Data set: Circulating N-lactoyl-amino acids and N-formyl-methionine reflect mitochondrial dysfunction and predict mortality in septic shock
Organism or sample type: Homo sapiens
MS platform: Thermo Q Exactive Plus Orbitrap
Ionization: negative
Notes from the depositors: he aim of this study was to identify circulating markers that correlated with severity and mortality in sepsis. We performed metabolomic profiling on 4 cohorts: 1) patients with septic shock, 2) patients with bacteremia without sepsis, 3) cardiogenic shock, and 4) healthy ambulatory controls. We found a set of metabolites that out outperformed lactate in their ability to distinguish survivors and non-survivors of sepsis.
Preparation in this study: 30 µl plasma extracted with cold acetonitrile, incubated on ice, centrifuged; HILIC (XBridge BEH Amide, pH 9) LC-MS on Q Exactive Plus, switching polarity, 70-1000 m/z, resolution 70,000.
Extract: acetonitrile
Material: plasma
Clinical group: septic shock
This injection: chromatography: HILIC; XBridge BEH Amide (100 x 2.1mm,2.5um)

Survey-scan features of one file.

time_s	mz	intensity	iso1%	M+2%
246	283.012	9.9e4	-	-
247	185.076	9.3e5	-	-
247	425.147	8.3e5	20	-
247	171.027	7.7e5	-	-
247	196.047	7.1e5	-	-
247	174.037	6.3e5	-	-
247	71.014	5.6e5	-	-
247	277.074	4.4e5	-	-
247	356.070	4.3e5	-	-
247	593.335	3.3e5	55	-
247	359.080	3.2e5	-	-
247	91.555	3.0e5	-	-
247	424.151	2.8e5	-	-
247	273.986	2.8e5	-	-
247	92.519	2.6e5	-	-
247	88.568	2.6e5	-	-
247	427.161	2.1e5	-	-
247	276.085	1.7e5	-	-
247	238.055	1.6e5	-	-
247	339.056	1.4e5	-	-
247	148.991	1.2e5	-	-
247	402.124	1.1e5	-	-
247	442.142	1.0e5	-	-
247	343.044	9.1e4	-	-
248	207.058	9.2e5	-	-
248	222.030	7.3e5	-	-
248	93.039	7.3e5	-	-
248	115.020	6.5e5	-	-
248	246.075	5.8e5	-	-
248	74.024	5.4e5	-	-
248	288.986	4.9e5	-	-
248	118.031	4.7e5	-	-
248	291.996	4.4e5	-	-
248	144.045	3.8e5	-	-
248	146.061	2.5e5	-	-
248	89.484	2.3e5	-	-
248	235.045	2.0e5	-	-
248	195.066	2.0e5	-	-
248	176.002	2.0e5	-	-
248	304.033	1.9e5	-	-
